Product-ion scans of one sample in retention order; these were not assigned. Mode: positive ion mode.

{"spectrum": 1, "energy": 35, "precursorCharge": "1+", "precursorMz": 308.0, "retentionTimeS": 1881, "moz": [174.9,201.9,208.0,208.9,243.9,245.0,265.8,266.9,279.8,281.0,290.1,307.9], "rel": [0.03,0.10,0.03,0.03,0.41,0.07,0.33,0.02,0.74,0.03,0.05,1.00]}

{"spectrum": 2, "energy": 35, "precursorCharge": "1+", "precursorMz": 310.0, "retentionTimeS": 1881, "moz": [114.0,176.9,202.0,203.9,207.9,209.1,239.8,243.9,245.9,247.0,267.9,281.9,292.0,309.9], "rel": [0.02,0.01,0.03,0.07,0.02,0.02,0.02,0.12,0.26,0.04,0.30,0.71,0.07,1.00]}

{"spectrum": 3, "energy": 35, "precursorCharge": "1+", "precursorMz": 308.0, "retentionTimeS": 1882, "moz": [174.8,180.0,201.8,208.0,209.0,243.9,245.0,265.9,279.8,281.0,290.1,307.9], "rel": [0.03,0.02,0.12,0.02,0.04,0.45,0.07,0.36,0.76,0.02,0.05,1.00]}

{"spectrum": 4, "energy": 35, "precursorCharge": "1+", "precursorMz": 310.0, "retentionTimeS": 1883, "moz": [113.9,201.9,203.8,208.0,243.9,245.1,246.0,246.9,267.8,281.9,292.1,309.9], "rel": [0.02,0.03,0.07,0.03,0.13,0.02,0.28,0.03,0.36,0.84,0.06,1.00]}

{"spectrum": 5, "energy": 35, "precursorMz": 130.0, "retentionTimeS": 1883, "moz": [83.8,111.9,129.8], "rel": [0.25,0.01,1.00]}

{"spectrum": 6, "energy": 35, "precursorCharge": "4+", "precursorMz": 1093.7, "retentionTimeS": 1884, "moz": [1032.2,1048.8,1051.9,1053.1,1055.6,1056.2,1057.6,1060.2,1064.5,1347.4,1358.7,1364.2,1365.0,1369.6,1375.5,1380.9,1381.7,1410.0,1412.9,1413.8,1418.0,1419.1], "rel": [0.03,0.04,0.05,0.11,0.13,0.10,0.12,0.31,0.32,0.03,0.03,0.05,0.03,0.03,0.11,0.21,0.20,0.03,0.11,0.10,0.03,1.00]}

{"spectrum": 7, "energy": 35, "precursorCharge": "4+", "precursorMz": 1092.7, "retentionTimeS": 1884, "moz": [1031.7,1048.8,1052.7,1053.5,1055.2,1055.9,1057.6,1059.9,1060.6,1064.3,1369.8,1375.1,1376.0,1380.7,1381.4,1401.0,1407.0,1409.6,1413.1,1413.9,1418.1,1419.0], "rel": [0.05,0.05,0.09,0.06,0.04,0.18,0.11,0.27,0.08,0.33,0.06,0.11,0.08,0.15,0.31,0.04,0.04,0.04,0.19,0.05,0.05,1.00]}

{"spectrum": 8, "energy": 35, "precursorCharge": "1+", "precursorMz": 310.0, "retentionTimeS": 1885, "moz": [113.9,201.9,203.8,207.9,209.0,243.9,245.1,246.0,247.0,267.3,267.9,281.9,291.9,309.9], "rel": [0.02,0.03,0.07,0.02,0.02,0.16,0.03,0.28,0.03,0.02,0.32,0.84,0.04,1.00]}

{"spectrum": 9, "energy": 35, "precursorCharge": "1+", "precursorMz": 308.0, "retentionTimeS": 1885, "moz": [174.8,201.8,208.2,209.0,243.9,245.0,265.8,279.9,280.9,290.0,291.1,307.9], "rel": [0.02,0.12,0.05,0.03,0.37,0.05,0.33,0.72,0.02,0.05,0.01,1.00]}

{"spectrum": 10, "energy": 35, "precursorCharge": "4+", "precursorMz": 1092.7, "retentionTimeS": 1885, "moz": [1027.3,1031.8,1036.1,1049.1,1051.1,1052.7,1053.4,1055.8,1057.3,1059.9,1064.3,1357.9,1364.3,1369.7,1374.8,1375.5,1381.1,1406.9,1409.3,1413.0,1418.2,1418.8], "rel": [0.06,0.11,0.04,0.04,0.07,0.09,0.05,0.15,0.14,0.48,0.40,0.04,0.08,0.08,0.06,0.13,0.43,0.06,0.05,0.24,0.09,1.00]}

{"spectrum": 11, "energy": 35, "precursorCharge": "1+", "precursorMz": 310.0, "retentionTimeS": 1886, "moz": [113.9,176.8,201.9,203.9,207.9,209.0,244.0,245.9,247.1,267.8,281.9,292.0,309.9], "rel": [0.02,0.02,0.05,0.08,0.03,0.02,0.14,0.27,0.03,0.32,0.78,0.05,1.00]}

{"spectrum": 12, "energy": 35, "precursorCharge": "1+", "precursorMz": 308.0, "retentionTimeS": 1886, "moz": [201.9,208.0,208.9,222.9,243.9,244.9,265.8,279.9,281.0,290.0,291.1,307.9], "rel": [0.12,0.04,0.04,0.02,0.44,0.09,0.36,0.85,0.03,0.07,0.03,1.00]}

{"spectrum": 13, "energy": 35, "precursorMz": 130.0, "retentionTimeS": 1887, "moz": [83.8,101.9,129.9], "rel": [0.26,0.01,1.00]}

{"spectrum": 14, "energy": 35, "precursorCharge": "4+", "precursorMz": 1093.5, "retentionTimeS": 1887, "moz": [1036.1,1051.1,1052.1,1053.0,1055.3,1056.0,1057.5,1059.7,1060.3,1064.1,1064.7,1364.4,1375.2,1376.0,1380.7,1381.5,1406.9,1407.7,1412.9,1413.8,1418.7,1419.4], "rel": [0.08,0.11,0.07,0.07,0.10,0.17,0.19,0.16,0.31,0.21,0.24,0.07,0.14,0.09,0.25,0.33,0.07,0.08,0.21,0.10,1.00,0.52]}

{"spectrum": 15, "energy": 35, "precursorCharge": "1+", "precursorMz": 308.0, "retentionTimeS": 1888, "moz": [180.0,201.9,208.0,208.9,243.9,244.9,265.8,279.8,280.8,290.0,291.0,307.9], "rel": [0.02,0.11,0.02,0.02,0.37,0.05,0.30,0.69,0.02,0.07,0.02,1.00]}

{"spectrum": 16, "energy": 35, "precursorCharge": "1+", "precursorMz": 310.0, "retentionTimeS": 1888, "moz": [114.0,201.9,203.8,208.0,208.9,243.9,245.9,246.9,267.8,281.9,291.5,292.1,309.9], "rel": [0.03,0.04,0.07,0.02,0.02,0.13,0.29,0.04,0.35,0.83,0.02,0.04,1.00]}

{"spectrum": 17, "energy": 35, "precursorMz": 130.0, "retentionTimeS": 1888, "moz": [83.8,101.9,129.9], "rel": [0.24,0.01,1.00]}

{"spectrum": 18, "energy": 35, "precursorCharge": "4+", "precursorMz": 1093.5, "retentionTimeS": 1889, "moz": [1023.4,1027.8,1032.1,1048.7,1050.9,1052.9,1053.6,1055.7,1057.3,1060.2,1064.5,1347.1,1364.6,1370.0,1375.4,1380.5,1381.4,1409.4,1412.9,1413.7,1418.1,1419.0], "rel": [0.03,0.03,0.05,0.04,0.05,0.06,0.06,0.16,0.12,0.38,0.32,0.03,0.04,0.03,0.16,0.10,0.30,0.03,0.17,0.07,0.07,1.00]}

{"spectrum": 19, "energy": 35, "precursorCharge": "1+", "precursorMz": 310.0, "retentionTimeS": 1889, "moz": [113.8,175.0,202.0,203.9,209.0,243.9,244.9,245.9,246.9,267.9,281.9,292.0,293.1,309.9], "rel": [0.03,0.02,0.03,0.09,0.03,0.15,0.03,0.30,0.05,0.35,0.79,0.06,0.02,1.00]}

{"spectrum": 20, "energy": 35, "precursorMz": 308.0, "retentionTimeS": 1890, "moz": [174.9,201.8,207.9,209.0,243.9,244.9,265.8,267.1,279.9,290.1,291.1,307.9], "rel": [0.03,0.13,0.03,0.03,0.39,0.07,0.33,0.02,0.76,0.06,0.03,1.00]}

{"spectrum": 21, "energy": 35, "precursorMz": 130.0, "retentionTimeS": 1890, "moz": [83.8,101.9,129.8], "rel": [0.24,0.01,1.00]}

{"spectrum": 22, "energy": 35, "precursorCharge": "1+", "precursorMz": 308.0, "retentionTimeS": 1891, "moz": [175.0,180.0,201.9,208.0,209.0,243.9,245.0,265.8,279.9,281.0,290.0,291.0,307.9], "rel": [0.02,0.02,0.11,0.03,0.03,0.36,0.06,0.29,0.77,0.02,0.08,0.02,1.00]}

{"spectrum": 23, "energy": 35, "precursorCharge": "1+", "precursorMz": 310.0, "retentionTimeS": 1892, "moz": [114.0,201.9,203.9,208.0,208.9,224.8,243.9,245.9,247.0,267.9,281.9,292.0,293.0,309.9], "rel": [0.02,0.03,0.07,0.02,0.02,0.02,0.13,0.34,0.04,0.31,0.75,0.04,0.02,1.00]}

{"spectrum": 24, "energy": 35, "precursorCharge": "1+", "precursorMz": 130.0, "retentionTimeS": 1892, "moz": [83.8,101.9,112.0,129.8], "rel": [0.23,0.01,0.01,1.00]}

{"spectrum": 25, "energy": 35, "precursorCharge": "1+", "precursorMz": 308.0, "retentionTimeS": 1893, "moz": [201.8,208.0,208.9,243.9,245.0,262.7,265.8,279.8,281.0,290.0,291.1,307.9], "rel": [0.14,0.03,0.03,0.44,0.07,0.02,0.35,0.77,0.02,0.06,0.02,1.00]}

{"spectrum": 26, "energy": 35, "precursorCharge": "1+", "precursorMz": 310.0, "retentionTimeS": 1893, "moz": [114.0,201.8,203.9,209.0,244.0,245.1,245.9,246.9,267.9,281.9,292.0,309.9], "rel": [0.02,0.05,0.09,0.02,0.12,0.03,0.23,0.02,0.32,0.85,0.05,1.00]}

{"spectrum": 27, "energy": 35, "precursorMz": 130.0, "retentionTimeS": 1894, "moz": [83.8,101.9,111.9,129.8], "rel": [0.23,0.01,0.01,1.00]}

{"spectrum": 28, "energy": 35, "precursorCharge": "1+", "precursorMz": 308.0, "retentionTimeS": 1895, "moz": [180.0,201.8,208.1,209.0,244.0,245.0,265.8,279.9,281.0,289.9,291.0,307.9], "rel": [0.02,0.09,0.04,0.04,0.47,0.06,0.33,0.79,0.03,0.06,0.03,1.00]}

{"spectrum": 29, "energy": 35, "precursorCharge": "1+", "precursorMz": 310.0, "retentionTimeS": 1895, "moz": [113.9,201.8,204.0,208.0,209.0,243.9,246.0,246.9,267.9,281.9,292.1,309.9], "rel": [0.02,0.03,0.06,0.03,0.02,0.15,0.31,0.04,0.37,0.79,0.06,1.00]}

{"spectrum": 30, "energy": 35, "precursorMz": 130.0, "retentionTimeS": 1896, "moz": [83.8,101.9,129.8], "rel": [0.24,0.01,1.00]}

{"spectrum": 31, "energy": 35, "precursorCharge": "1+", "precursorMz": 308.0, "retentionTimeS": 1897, "moz": [174.8,202.0,208.0,209.1,243.9,244.9,265.8,279.9,281.0,290.0,291.1,307.9], "rel": [0.03,0.11,0.03,0.02,0.48,0.05,0.32,0.77,0.02,0.07,0.03,1.00]}

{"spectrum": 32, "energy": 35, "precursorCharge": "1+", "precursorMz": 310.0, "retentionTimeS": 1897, "moz": [114.0,201.9,203.8,208.0,209.9,239.8,243.9,245.9,247.0,267.8,281.9,292.0,309.9], "rel": [0.02,0.03,0.09,0.02,0.02,0.02,0.15,0.30,0.04,0.34,0.86,0.05,1.00]}

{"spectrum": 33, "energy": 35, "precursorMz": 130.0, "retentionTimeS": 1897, "moz": [83.8,101.9,111.9,129.9], "rel": [0.24,0.01,0.01,1.00]}

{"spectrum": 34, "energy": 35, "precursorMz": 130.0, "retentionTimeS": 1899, "moz": [83.8,129.9], "rel": [0.25,1.00]}

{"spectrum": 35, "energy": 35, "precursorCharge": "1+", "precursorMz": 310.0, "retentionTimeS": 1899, "moz": [114.0,176.9,201.9,203.9,208.0,209.1,240.0,243.8,245.1,246.0,246.9,267.9,281.9,292.0,310.0], "rel": [0.02,0.02,0.03,0.07,0.02,0.03,0.02,0.13,0.03,0.26,0.03,0.37,0.83,0.08,1.00]}

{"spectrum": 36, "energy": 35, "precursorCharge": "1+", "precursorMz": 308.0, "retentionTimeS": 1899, "moz": [174.9,201.9,208.0,209.0,239.8,243.9,245.0,265.8,279.9,280.9,290.2,291.1,307.9], "rel": [0.02,0.15,0.04,0.04,0.02,0.46,0.07,0.38,0.85,0.03,0.07,0.02,1.00]}

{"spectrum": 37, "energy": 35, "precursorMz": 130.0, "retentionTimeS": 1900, "moz": [83.8,102.0,111.9,129.8], "rel": [0.25,0.01,0.01,1.00]}

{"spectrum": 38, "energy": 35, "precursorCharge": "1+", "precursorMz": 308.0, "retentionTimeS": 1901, "moz": [201.9,207.9,209.0,222.9,243.9,245.0,265.9,279.9,281.0,290.1,291.1,307.9], "rel": [0.12,0.03,0.03,0.02,0.37,0.06,0.34,0.71,0.02,0.07,0.02,1.00]}

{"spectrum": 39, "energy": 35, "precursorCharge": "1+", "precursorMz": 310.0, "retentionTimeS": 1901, "moz": [113.9,202.0,203.8,208.0,209.0,243.9,245.0,245.9,247.0,267.8,281.9,292.0,309.9], "rel": [0.02,0.04,0.07,0.02,0.04,0.14,0.03,0.31,0.04,0.35,0.88,0.06,1.00]}

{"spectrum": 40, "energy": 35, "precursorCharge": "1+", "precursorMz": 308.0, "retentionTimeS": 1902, "moz": [175.0,201.9,207.9,209.0,243.9,245.0,265.9,279.8,280.9,290.0,307.9], "rel": [0.02,0.10,0.03,0.03,0.45,0.06,0.31,0.75,0.03,0.07,1.00]}

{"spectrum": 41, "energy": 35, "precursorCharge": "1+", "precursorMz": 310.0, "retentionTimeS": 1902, "moz": [113.9,176.9,201.9,203.9,208.0,209.0,243.9,245.8,247.0,267.8,281.9,292.0,309.9], "rel": [0.03,0.02,0.04,0.07,0.02,0.02,0.16,0.29,0.04,0.35,0.79,0.04,1.00]}

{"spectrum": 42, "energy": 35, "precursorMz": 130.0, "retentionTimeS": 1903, "moz": [83.8,101.9,111.8,129.8], "rel": [0.25,0.01,0.01,1.00]}

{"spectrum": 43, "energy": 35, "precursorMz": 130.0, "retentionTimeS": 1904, "moz": [83.8,101.9,111.9,129.9], "rel": [0.25,0.01,0.01,1.00]}

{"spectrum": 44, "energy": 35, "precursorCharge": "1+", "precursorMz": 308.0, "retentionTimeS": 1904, "moz": [174.9,180.0,201.9,207.9,208.9,244.0,245.0,265.8,279.9,290.0,307.9], "rel": [0.02,0.02,0.09,0.02,0.03,0.38,0.05,0.32,0.74,0.05,1.00]}

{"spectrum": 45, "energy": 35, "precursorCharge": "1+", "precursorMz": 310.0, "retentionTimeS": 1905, "moz": [113.9,201.8,203.9,207.9,209.0,244.0,244.9,245.9,246.9,267.9,268.9,281.9,292.1,309.9], "rel": [0.02,0.03,0.08,0.02,0.03,0.12,0.02,0.26,0.04,0.30,0.02,0.74,0.07,1.00]}

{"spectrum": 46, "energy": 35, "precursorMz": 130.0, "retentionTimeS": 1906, "moz": [83.8,101.9,111.8,129.8], "rel": [0.23,0.01,0.01,1.00]}

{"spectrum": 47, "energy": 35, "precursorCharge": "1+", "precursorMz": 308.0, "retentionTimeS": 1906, "moz": [174.8,201.9,208.0,209.1,243.9,244.9,265.9,279.9,280.9,290.0,291.0,307.9], "rel": [0.02,0.11,0.03,0.04,0.37,0.07,0.32,0.73,0.02,0.06,0.03,1.00]}

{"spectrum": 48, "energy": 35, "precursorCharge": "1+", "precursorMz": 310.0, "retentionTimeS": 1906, "moz": [113.9,201.9,203.9,209.0,244.0,245.1,246.0,246.9,267.9,281.9,283.0,292.0,309.9], "rel": [0.02,0.05,0.06,0.02,0.12,0.04,0.30,0.03,0.36,0.81,0.02,0.07,1.00]}

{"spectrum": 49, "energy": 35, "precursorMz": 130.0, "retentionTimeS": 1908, "moz": [83.8,101.9,112.0,129.8], "rel": [0.24,0.01,0.01,1.00]}

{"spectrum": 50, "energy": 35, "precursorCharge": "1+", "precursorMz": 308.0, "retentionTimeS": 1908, "moz": [174.9,201.8,208.0,209.0,243.9,244.9,265.9,279.9,280.8,290.0,290.9,307.9], "rel": [0.02,0.12,0.03,0.05,0.39,0.08,0.34,0.74,0.03,0.09,0.04,1.00]}

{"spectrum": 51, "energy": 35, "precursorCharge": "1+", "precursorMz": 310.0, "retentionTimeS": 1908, "moz": [113.9,201.8,203.9,208.0,209.0,243.9,245.9,247.0,267.8,268.9,281.9,291.9,309.9], "rel": [0.02,0.03,0.07,0.02,0.02,0.13,0.26,0.05,0.35,0.02,0.72,0.05,1.00]}

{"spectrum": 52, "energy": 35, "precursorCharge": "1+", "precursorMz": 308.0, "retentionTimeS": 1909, "moz": [174.8,179.9,201.9,207.9,208.9,239.9,243.9,245.0,265.8,271.9,273.0,279.9,281.0,290.0,290.9,307.9], "rel": [0.02,0.02,0.09,0.02,0.04,0.02,0.43,0.06,0.32,0.02,0.02,0.73,0.02,0.06,0.03,1.00]}

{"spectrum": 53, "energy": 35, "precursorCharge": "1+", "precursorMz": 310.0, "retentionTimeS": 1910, "moz": [114.0,201.8,203.8,207.9,209.0,211.0,243.9,244.9,246.0,247.0,267.9,281.9,292.1,309.9], "rel": [0.03,0.04,0.08,0.04,0.02,0.02,0.13,0.03,0.28,0.05,0.37,0.83,0.04,1.00]}

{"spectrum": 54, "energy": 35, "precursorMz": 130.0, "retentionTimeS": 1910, "moz": [83.8,101.9,111.9,129.8], "rel": [0.24,0.01,0.01,1.00]}

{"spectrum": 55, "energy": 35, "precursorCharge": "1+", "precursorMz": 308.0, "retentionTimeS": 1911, "moz": [174.9,201.8,208.0,209.0,243.9,245.1,265.8,279.9,281.0,290.1,291.0,307.8], "rel": [0.02,0.12,0.03,0.03,0.47,0.07,0.38,0.79,0.02,0.07,0.03,1.00]}

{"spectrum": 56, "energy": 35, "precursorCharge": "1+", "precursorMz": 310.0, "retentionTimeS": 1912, "moz": [114.0,176.9,202.0,203.9,208.1,209.1,210.1,240.0,244.1,245.2,245.9,247.1,267.8,269.0,281.9,292.1,309.9], "rel": [0.02,0.02,0.04,0.06,0.02,0.02,0.02,0.02,0.13,0.03,0.24,0.05,0.30,0.02,0.73,0.05,1.00]}

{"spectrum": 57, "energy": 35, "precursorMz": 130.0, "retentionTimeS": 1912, "moz": [83.8,101.9,112.1,129.8], "rel": [0.23,0.01,0.01,1.00]}

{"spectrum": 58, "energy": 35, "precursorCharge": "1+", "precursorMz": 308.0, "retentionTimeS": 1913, "moz": [201.9,207.9,209.0,243.9,245.0,262.9,265.8,280.0,290.0,290.7,307.9], "rel": [0.11,0.02,0.03,0.41,0.06,0.02,0.31,0.71,0.05,0.02,1.00]}

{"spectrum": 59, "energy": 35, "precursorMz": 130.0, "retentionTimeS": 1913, "moz": [83.8,111.9,129.8], "rel": [0.25,0.01,1.00]}

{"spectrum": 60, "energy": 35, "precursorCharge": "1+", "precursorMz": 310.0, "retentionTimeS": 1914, "moz": [113.9,176.9,201.9,203.9,209.0,244.0,245.2,246.0,247.0,267.9,281.9,292.0,293.1,309.9], "rel": [0.02,0.02,0.03,0.06,0.02,0.13,0.03,0.24,0.04,0.36,0.78,0.08,0.03,1.00]}

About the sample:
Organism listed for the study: Solanum lycopersicum
Acquired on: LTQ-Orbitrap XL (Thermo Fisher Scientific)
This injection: organism: Solanum lycopersicum; dev stage: stage 3 fruit; tissue: fruit; isolate: KTP001
Dataset: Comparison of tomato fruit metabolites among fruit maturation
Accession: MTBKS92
